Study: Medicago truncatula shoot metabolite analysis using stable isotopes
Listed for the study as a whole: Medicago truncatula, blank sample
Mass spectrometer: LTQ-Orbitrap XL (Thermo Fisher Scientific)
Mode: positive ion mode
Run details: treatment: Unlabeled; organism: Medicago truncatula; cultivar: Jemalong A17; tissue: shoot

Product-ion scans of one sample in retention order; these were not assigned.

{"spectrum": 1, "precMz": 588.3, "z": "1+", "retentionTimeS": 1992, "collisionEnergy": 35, "peakList": [[231.2, 50], [232.1, 21], [248.8, 32], [250.0, 34], [277.5, 16], [302.3, 11], [303.3, 86], [304.3, 53], [319.2, 32], [320.2, 40], [321.7, 18], [323.0, 9], [337.0, 29], [338.1, 45], [355.1, 22], [356.0, 22], [393.5, 12], [503.4, 13], [544.7, 10], [545.4, 24], [571.1, 71], [571.9, 100]]}

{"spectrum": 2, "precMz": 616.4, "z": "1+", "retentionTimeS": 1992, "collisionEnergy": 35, "peakList": [[201.0, 12], [230.8, 43], [232.0, 29], [249.1, 23], [249.9, 16], [262.2, 26], [280.1, 26], [302.9, 45], [304.0, 29], [319.3, 46], [320.1, 29], [325.0, 98], [326.0, 100], [336.7, 14], [337.8, 30], [354.7, 13], [356.1, 19], [368.0, 17], [382.3, 14], [513.3, 32], [585.4, 24], [599.5, 14]]}

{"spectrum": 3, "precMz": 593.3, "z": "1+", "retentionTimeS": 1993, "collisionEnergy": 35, "peakList": [[182.9, 17], [198.1, 6], [214.1, 6], [227.1, 17], [241.1, 7], [243.2, 8], [271.1, 12], [272.1, 13], [287.1, 77], [302.0, 100], [303.2, 10], [317.1, 65], [343.2, 7], [345.2, 35], [359.2, 9], [361.2, 12], [373.3, 32], [403.3, 6], [431.3, 28], [447.3, 5], [489.1, 33], [575.3, 7]]}

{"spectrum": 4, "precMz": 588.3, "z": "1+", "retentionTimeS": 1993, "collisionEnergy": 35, "peakList": [[201.2, 9], [213.0, 3], [230.4, 7], [231.0, 47], [248.4, 6], [249.0, 32], [303.2, 100], [319.1, 41], [320.8, 20], [336.9, 40], [338.8, 4], [354.9, 37], [392.2, 3], [392.9, 4], [552.7, 8], [569.3, 4], [570.7, 48]]}

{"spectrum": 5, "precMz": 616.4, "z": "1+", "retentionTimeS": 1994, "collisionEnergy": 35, "peakList": [[201.2, 7], [205.9, 7], [213.2, 5], [221.2, 4], [231.0, 37], [247.1, 4], [248.4, 5], [249.1, 16], [262.2, 16], [264.1, 6], [280.0, 16], [287.3, 4], [303.1, 30], [310.2, 6], [319.2, 37], [324.9, 100], [337.1, 22], [354.4, 4], [355.1, 14], [368.2, 9], [382.2, 9], [512.3, 22]]}

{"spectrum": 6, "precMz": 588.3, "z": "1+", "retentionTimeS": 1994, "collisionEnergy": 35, "peakList": [[181.1, 10], [231.1, 50], [232.2, 31], [249.0, 23], [250.1, 13], [303.1, 27], [304.0, 57], [315.3, 11], [320.2, 38], [321.0, 21], [337.0, 33], [338.0, 21], [393.6, 14], [418.4, 13], [457.4, 11], [491.5, 17], [525.0, 12], [543.1, 13], [545.4, 31], [553.5, 10], [570.7, 15], [571.8, 100]]}

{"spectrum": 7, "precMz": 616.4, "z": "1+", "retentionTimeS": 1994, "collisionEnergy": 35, "peakList": [[201.1, 18], [206.0, 15], [221.3, 14], [231.0, 45], [232.1, 39], [249.1, 18], [262.2, 25], [263.1, 28], [281.2, 25], [303.0, 30], [304.1, 36], [319.2, 38], [320.2, 39], [324.0, 15], [324.9, 100], [326.1, 81], [337.0, 15], [355.1, 21], [356.1, 15], [513.3, 44], [585.4, 49], [599.3, 21]]}

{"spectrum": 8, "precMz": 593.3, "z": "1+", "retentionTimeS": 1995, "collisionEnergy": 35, "peakList": [[182.9, 16], [197.9, 8], [214.1, 9], [227.2, 26], [240.9, 9], [243.2, 10], [271.1, 15], [272.1, 10], [287.2, 81], [302.0, 100], [303.2, 15], [317.1, 73], [345.2, 33], [359.1, 12], [361.2, 19], [373.3, 36], [403.4, 9], [431.3, 32], [447.2, 6], [489.1, 30], [549.6, 7], [575.3, 22]]}

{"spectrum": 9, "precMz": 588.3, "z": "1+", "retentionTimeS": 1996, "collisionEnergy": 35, "peakList": [[201.2, 9], [213.2, 4], [231.0, 66], [249.0, 47], [265.0, 4], [285.1, 4], [287.3, 7], [303.1, 100], [319.1, 36], [320.9, 27], [322.8, 3], [337.1, 46], [354.9, 38], [392.8, 7], [553.0, 14], [568.7, 4], [569.6, 10], [570.7, 52]]}

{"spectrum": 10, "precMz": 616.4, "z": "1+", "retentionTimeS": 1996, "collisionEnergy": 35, "peakList": [[201.2, 13], [205.9, 7], [231.1, 53], [247.1, 7], [249.0, 13], [262.3, 19], [269.4, 9], [280.1, 19], [285.2, 7], [287.3, 22], [302.6, 7], [303.2, 33], [319.1, 38], [324.2, 32], [325.0, 100], [337.0, 23], [354.8, 17], [368.2, 13], [382.1, 9], [512.2, 33], [553.3, 9], [570.4, 12]]}

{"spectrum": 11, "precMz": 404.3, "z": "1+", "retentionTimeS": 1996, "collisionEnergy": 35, "peakList": [[323.3, 4], [341.3, 100], [358.6, 5], [359.3, 19]]}

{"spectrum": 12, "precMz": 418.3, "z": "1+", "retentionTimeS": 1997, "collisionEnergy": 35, "peakList": [[337.3, 48], [355.2, 100], [373.2, 6]]}

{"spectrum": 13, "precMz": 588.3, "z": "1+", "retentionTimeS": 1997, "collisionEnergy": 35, "peakList": [[175.3, 9], [231.2, 49], [232.1, 10], [249.0, 14], [250.0, 10], [303.2, 50], [304.2, 58], [319.2, 18], [320.3, 33], [322.1, 10], [336.9, 20], [338.1, 13], [355.4, 58], [356.3, 10], [390.6, 10], [459.3, 26], [503.8, 14], [515.9, 9], [543.2, 21], [545.4, 56], [554.0, 19], [571.4, 100]]}

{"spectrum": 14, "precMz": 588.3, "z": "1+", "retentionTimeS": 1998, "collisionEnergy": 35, "peakList": [[201.2, 15], [213.1, 8], [231.0, 67], [248.5, 7], [249.1, 37], [287.3, 22], [303.1, 100], [305.1, 10], [319.1, 43], [320.8, 22], [336.4, 8], [337.1, 52], [354.4, 8], [355.1, 33], [519.2, 7], [525.4, 7], [535.2, 9], [541.1, 8], [543.2, 14], [552.3, 14], [553.2, 31], [570.6, 58]]}

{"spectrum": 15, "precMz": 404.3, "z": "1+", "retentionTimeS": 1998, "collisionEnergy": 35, "peakList": [[323.4, 4], [341.3, 100], [358.6, 6], [359.2, 19]]}

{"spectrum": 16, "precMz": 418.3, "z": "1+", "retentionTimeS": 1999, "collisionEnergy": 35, "peakList": [[337.2, 44], [355.2, 100], [373.1, 6]]}

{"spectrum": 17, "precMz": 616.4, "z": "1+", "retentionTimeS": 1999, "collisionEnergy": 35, "peakList": [[201.2, 36], [213.1, 13], [231.1, 53], [249.0, 11], [262.2, 22], [269.4, 36], [280.1, 13], [287.4, 50], [303.2, 29], [305.2, 20], [319.1, 22], [324.9, 100], [337.2, 19], [355.0, 30], [382.2, 17], [512.2, 20], [534.8, 11], [535.5, 13], [552.5, 11], [553.3, 28], [572.0, 10], [598.1, 22]]}

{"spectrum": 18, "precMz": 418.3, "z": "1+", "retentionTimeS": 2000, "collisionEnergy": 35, "peakList": [[338.4, 5], [339.3, 17], [357.1, 100], [375.2, 5]]}

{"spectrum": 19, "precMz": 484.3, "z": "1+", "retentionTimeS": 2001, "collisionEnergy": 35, "peakList": [[145.1, 3], [231.0, 17], [249.0, 100], [304.1, 4], [304.9, 8], [322.7, 4], [392.7, 12]]}

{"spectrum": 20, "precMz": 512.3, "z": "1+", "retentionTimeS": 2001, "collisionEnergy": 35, "peakList": [[231.1, 15], [247.8, 8], [249.0, 41], [309.6, 26], [310.2, 100], [424.2, 27]]}

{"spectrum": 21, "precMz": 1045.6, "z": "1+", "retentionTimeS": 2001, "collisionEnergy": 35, "peakList": [[349.3, 14], [353.4, 36], [369.8, 7], [406.4, 16], [497.2, 11], [653.3, 7], [659.1, 27], [708.4, 10], [717.8, 26], [786.2, 22], [810.8, 11], [821.2, 19], [902.5, 6], [925.7, 14], [961.3, 26], [999.4, 17], [1000.9, 57], [1002.6, 100]]}

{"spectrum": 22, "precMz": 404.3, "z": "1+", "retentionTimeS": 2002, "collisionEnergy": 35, "peakList": [[323.3, 4], [341.2, 100], [359.1, 25]]}

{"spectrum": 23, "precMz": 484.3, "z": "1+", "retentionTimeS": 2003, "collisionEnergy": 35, "peakList": [[231.1, 14], [249.0, 100], [304.2, 4], [304.8, 10], [322.7, 5], [392.8, 11]]}

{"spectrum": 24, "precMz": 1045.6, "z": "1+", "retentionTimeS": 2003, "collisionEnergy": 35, "peakList": [[637.1, 24], [785.4, 31], [809.1, 100], [883.7, 66], [907.2, 31], [999.7, 25], [1007.8, 46], [1026.2, 47], [1027.5, 12]]}

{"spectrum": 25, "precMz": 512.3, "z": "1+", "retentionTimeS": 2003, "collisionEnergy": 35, "peakList": [[230.6, 3], [231.2, 9], [248.0, 5], [249.0, 39], [309.5, 14], [310.1, 100], [424.2, 25]]}

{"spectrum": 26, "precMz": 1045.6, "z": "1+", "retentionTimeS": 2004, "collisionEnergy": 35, "peakList": [[319.5, 49], [340.0, 39], [352.8, 48], [423.5, 35], [455.2, 72], [463.6, 33], [497.5, 37], [511.4, 65], [567.3, 75], [607.4, 57], [669.3, 43], [697.9, 65], [882.1, 66], [917.1, 43], [945.8, 56], [956.4, 50], [964.6, 73], [990.0, 32], [1000.5, 42], [1002.2, 34], [1016.1, 53], [1029.1, 100]]}

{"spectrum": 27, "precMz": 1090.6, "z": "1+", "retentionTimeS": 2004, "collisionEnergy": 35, "peakList": [[788.6, 4], [944.5, 4], [987.6, 11], [988.6, 33], [1013.4, 19], [1014.6, 100], [1015.6, 3], [1028.2, 16], [1028.8, 24], [1072.5, 4]]}

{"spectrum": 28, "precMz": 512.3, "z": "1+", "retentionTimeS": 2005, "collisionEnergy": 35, "peakList": [[231.2, 9], [247.7, 6], [249.0, 45], [265.0, 4], [309.2, 24], [310.0, 100], [327.2, 4], [424.2, 23], [467.0, 15]]}

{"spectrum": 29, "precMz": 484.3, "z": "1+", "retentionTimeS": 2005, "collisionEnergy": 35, "peakList": [[145.0, 3], [231.1, 16], [249.0, 100], [304.8, 11], [323.0, 4], [392.7, 11]]}

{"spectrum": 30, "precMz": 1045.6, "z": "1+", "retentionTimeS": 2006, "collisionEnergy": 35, "peakList": [[308.9, 34], [372.4, 28], [406.1, 48], [424.6, 43], [443.3, 44], [489.8, 71], [556.2, 21], [767.2, 49], [853.3, 53], [883.3, 50], [898.9, 24], [955.6, 19], [973.4, 100], [974.6, 52], [997.7, 29], [1001.9, 94], [1027.7, 62]]}

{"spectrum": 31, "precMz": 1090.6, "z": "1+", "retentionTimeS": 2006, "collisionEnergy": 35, "peakList": [[882.6, 3], [944.6, 9], [987.9, 11], [988.7, 36], [1013.7, 17], [1014.6, 100], [1027.5, 6], [1028.5, 41]]}

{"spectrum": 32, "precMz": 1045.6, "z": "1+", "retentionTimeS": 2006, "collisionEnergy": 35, "peakList": [[423.3, 12], [451.2, 37], [461.6, 7], [514.4, 31], [590.9, 8], [616.7, 25], [677.1, 42], [698.8, 18], [734.6, 100], [800.9, 73], [853.6, 13], [883.6, 20], [898.3, 38], [899.1, 23], [913.5, 57], [987.6, 39], [990.3, 8], [1001.5, 23], [1002.5, 90], [1028.3, 39]]}

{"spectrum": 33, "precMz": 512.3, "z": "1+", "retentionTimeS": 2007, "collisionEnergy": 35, "peakList": [[231.2, 10], [248.1, 8], [249.0, 41], [265.1, 3], [309.2, 24], [310.0, 100], [327.4, 7], [423.2, 3], [424.2, 22], [467.2, 10]]}

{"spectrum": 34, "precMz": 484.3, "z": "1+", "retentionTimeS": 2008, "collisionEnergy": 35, "peakList": [[145.1, 4], [231.1, 15], [248.9, 100], [304.7, 11], [322.9, 4], [359.0, 4], [392.8, 10]]}

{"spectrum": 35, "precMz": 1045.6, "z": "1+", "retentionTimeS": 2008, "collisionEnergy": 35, "peakList": [[438.8, 36], [486.1, 7], [487.4, 4], [531.3, 42], [646.3, 93], [734.7, 6], [819.1, 11], [885.5, 12], [899.6, 6], [973.1, 15], [982.4, 21], [983.5, 30], [1001.4, 100]]}

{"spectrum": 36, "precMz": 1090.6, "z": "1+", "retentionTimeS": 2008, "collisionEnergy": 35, "peakList": [[868.6, 3], [944.6, 3], [987.7, 8], [988.7, 37], [1013.6, 14], [1014.6, 100], [1015.5, 4], [1028.5, 40]]}

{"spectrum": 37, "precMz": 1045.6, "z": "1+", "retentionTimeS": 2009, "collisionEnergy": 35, "peakList": [[323.1, 19], [440.8, 23], [470.4, 50], [511.8, 43], [517.5, 40], [581.5, 95], [587.1, 38], [599.1, 20], [678.1, 30], [686.6, 20], [719.2, 22], [720.2, 56], [733.1, 24], [738.3, 27], [762.7, 42], [795.1, 69], [899.2, 51], [900.0, 100], [959.5, 27], [961.0, 49], [999.4, 27], [1001.8, 91]]}

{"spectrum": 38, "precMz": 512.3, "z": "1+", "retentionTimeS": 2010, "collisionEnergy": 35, "peakList": [[231.2, 8], [248.2, 5], [249.1, 27], [309.9, 100], [424.2, 25]]}

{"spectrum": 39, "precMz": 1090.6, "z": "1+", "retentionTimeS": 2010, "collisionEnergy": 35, "peakList": [[987.7, 8], [988.6, 33], [1014.5, 100], [1015.5, 4], [1028.7, 29], [1072.6, 4]]}

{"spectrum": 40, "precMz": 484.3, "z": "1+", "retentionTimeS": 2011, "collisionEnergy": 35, "peakList": [[145.1, 3], [231.1, 14], [249.0, 100], [284.2, 3], [304.0, 3], [304.9, 7], [392.7, 9]]}

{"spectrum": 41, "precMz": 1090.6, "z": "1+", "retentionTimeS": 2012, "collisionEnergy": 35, "peakList": [[688.5, 4], [987.8, 8], [988.6, 29], [1013.8, 14], [1014.6, 100], [1015.7, 4], [1028.5, 28]]}

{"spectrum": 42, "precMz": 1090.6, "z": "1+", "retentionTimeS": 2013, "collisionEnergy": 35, "peakList": [[952.6, 4], [987.9, 6], [988.6, 32], [989.5, 16], [1014.5, 100], [1015.7, 60], [1028.6, 24], [1029.6, 8]]}

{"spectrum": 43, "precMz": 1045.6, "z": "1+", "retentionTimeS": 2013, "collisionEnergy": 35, "peakList": [[320.0, 68], [509.3, 37], [566.0, 31], [879.8, 41], [884.0, 31], [961.7, 100], [967.1, 40], [975.6, 24], [984.3, 20], [989.5, 25]]}

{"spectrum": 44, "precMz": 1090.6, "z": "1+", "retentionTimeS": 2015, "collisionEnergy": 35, "peakList": [[987.8, 5], [988.6, 35], [1014.5, 100], [1028.1, 4], [1028.7, 24]]}

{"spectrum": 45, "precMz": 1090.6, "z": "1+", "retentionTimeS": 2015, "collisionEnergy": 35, "peakList": [[987.5, 3], [988.5, 33], [989.7, 28], [1013.6, 6], [1014.6, 100], [1015.7, 61], [1028.6, 26], [1029.5, 14]]}

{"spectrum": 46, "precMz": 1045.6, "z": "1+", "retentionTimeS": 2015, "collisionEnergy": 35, "peakList": [[405.5, 7], [423.5, 52], [441.5, 4], [493.1, 8], [511.4, 20], [523.6, 4], [581.3, 61], [587.1, 9], [598.8, 13], [599.5, 8], [669.4, 16], [718.5, 13], [719.2, 21], [737.0, 7], [745.1, 5], [762.9, 4], [882.9, 5], [898.6, 35], [899.2, 100], [982.5, 8], [987.8, 6], [1027.1, 11]]}

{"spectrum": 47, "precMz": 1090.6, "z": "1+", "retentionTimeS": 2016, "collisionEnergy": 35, "peakList": [[613.7, 3], [721.9, 3], [722.6, 4], [764.0, 4], [766.6, 3], [805.4, 3], [905.7, 4], [932.8, 3], [989.6, 6], [990.7, 20], [1014.8, 6], [1015.6, 5], [1016.7, 100], [1017.7, 4], [1029.7, 5], [1030.6, 36], [1074.2, 4]]}

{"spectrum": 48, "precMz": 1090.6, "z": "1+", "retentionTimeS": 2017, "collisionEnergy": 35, "peakList": [[781.5, 4], [951.5, 4], [987.5, 37], [988.5, 19], [989.6, 3], [1013.6, 100], [1014.6, 50], [1015.6, 14], [1027.6, 25], [1028.6, 13], [1029.6, 4], [1045.1, 15]]}

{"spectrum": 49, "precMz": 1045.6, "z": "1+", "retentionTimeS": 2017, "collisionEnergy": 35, "peakList": [[386.4, 14], [505.4, 18], [511.5, 14], [599.3, 28], [657.6, 9], [700.4, 29], [822.6, 28], [823.4, 45], [883.4, 34], [967.6, 18], [982.6, 100], [987.6, 70], [999.5, 65], [1001.8, 17], [1009.1, 35]]}

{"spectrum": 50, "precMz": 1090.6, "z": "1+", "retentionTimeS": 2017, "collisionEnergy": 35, "peakList": [[783.1, 4], [987.5, 4], [988.6, 29], [989.5, 15], [1014.5, 100], [1015.6, 79], [1028.6, 20], [1029.6, 9]]}

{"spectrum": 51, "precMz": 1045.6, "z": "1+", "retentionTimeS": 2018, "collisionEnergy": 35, "peakList": [[423.2, 64], [441.3, 5], [511.5, 23], [569.6, 6], [581.5, 63], [599.2, 13], [669.5, 19], [699.4, 7], [707.1, 10], [719.0, 24], [737.1, 7], [746.2, 7], [762.5, 7], [763.3, 16], [847.3, 5], [899.2, 100], [982.6, 48], [983.6, 7], [987.7, 12], [988.7, 7], [1014.4, 6], [1026.8, 8]]}

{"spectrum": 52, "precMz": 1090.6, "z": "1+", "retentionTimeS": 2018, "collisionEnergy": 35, "peakList": [[644.6, 3], [663.5, 6], [685.6, 9], [745.6, 7], [784.2, 6], [804.4, 4], [855.4, 5], [872.7, 3], [883.5, 4], [918.4, 3], [930.1, 4], [989.8, 9], [990.6, 32], [999.1, 4], [1004.5, 4], [1006.6, 3], [1011.7, 4], [1016.7, 100], [1019.3, 5], [1030.6, 18]]}

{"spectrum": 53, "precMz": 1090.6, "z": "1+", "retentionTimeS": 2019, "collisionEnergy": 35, "peakList": [[882.9, 4], [899.1, 10], [951.4, 6], [987.6, 43], [988.6, 15], [989.7, 5], [1013.5, 100], [1014.6, 55], [1015.6, 10], [1027.6, 23], [1028.6, 19], [1045.0, 60]]}

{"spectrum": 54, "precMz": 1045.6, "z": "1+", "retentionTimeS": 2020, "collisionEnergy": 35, "peakList": [[711.5, 7], [855.6, 5], [982.5, 100], [987.5, 87], [1018.8, 6]]}

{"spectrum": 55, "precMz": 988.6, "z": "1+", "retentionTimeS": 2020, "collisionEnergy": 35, "peakList": [[503.6, 55], [504.5, 47], [577.7, 23], [578.6, 30], [599.7, 24], [600.7, 30], [617.5, 59], [618.5, 100], [661.7, 35], [662.6, 25], [679.6, 25], [680.5, 21], [739.5, 81], [740.6, 97], [761.5, 34], [762.5, 49], [780.5, 56], [832.5, 21], [841.6, 29], [842.5, 54], [969.8, 35], [971.1, 26]]}

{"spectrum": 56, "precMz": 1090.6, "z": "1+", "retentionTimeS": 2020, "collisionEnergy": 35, "peakList": [[485.5, 4], [487.3, 4], [607.8, 3], [644.3, 3], [705.5, 3], [720.2, 5], [761.6, 6], [800.8, 5], [911.8, 4], [953.7, 14], [954.4, 13], [989.6, 53], [993.4, 3], [1003.3, 4], [1014.8, 34], [1015.5, 100], [1029.7, 30], [1071.3, 16], [1073.5, 5]]}

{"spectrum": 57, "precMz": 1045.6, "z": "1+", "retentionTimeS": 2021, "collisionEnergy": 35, "peakList": [[362.4, 7], [440.4, 14], [446.7, 4], [456.1, 6], [457.0, 6], [489.5, 13], [845.9, 5], [857.3, 11], [869.5, 24], [873.3, 5], [909.1, 4], [924.6, 10], [935.3, 4], [944.5, 3], [983.6, 100], [988.6, 78], [1002.0, 15], [1018.9, 10]]}

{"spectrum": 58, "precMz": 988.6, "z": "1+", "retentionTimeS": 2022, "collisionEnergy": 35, "peakList": [[423.3, 7], [441.3, 17], [581.3, 3], [599.2, 30], [605.0, 20], [617.0, 56], [634.2, 3], [635.1, 20], [763.0, 13], [767.0, 3], [781.0, 39], [796.5, 9], [797.1, 34], [924.9, 11], [942.3, 17], [943.0, 100]]}

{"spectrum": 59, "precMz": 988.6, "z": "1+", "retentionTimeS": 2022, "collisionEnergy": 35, "peakList": [[503.6, 16], [504.8, 43], [579.6, 12], [582.9, 15], [585.4, 18], [616.8, 14], [617.4, 21], [618.4, 40], [619.7, 23], [637.6, 16], [662.6, 20], [663.5, 21], [681.4, 14], [740.5, 28], [741.7, 16], [763.2, 100], [780.9, 13], [843.6, 28], [904.6, 22], [927.8, 17], [970.4, 16], [971.5, 25]]}

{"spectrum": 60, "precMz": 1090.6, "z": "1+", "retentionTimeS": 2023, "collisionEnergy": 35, "peakList": [[605.6, 4], [987.6, 10], [988.7, 26], [1005.7, 4], [1014.5, 100], [1015.8, 3], [1027.3, 4], [1028.6, 41], [1072.7, 9]]}

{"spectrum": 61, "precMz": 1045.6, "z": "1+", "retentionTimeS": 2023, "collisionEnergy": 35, "peakList": [[324.0, 4], [439.4, 16], [506.2, 3], [525.4, 5], [587.4, 3], [707.3, 3], [717.5, 11], [825.4, 5], [882.4, 4], [981.9, 80], [982.6, 100], [987.5, 58], [1001.6, 8], [1015.4, 4], [1026.8, 11], [1027.7, 4]]}

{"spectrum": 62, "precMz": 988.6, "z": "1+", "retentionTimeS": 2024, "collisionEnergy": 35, "peakList": [[423.3, 6], [441.4, 13], [599.3, 21], [605.2, 12], [616.5, 7], [617.2, 40], [634.5, 3], [635.1, 13], [762.9, 12], [767.2, 3], [780.5, 8], [781.1, 22], [796.5, 5], [797.2, 29], [925.0, 7], [942.3, 14], [943.0, 100]]}

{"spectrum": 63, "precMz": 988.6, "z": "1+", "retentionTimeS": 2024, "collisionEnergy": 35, "peakList": [[502.9, 18], [503.5, 23], [504.6, 54], [505.7, 24], [579.7, 14], [581.3, 41], [599.3, 24], [600.6, 37], [617.5, 51], [618.4, 43], [662.2, 30], [680.5, 62], [740.5, 57], [741.7, 26], [761.8, 33], [763.5, 45], [767.7, 27], [780.5, 29], [832.9, 18], [842.5, 43], [892.7, 17], [926.7, 100]]}
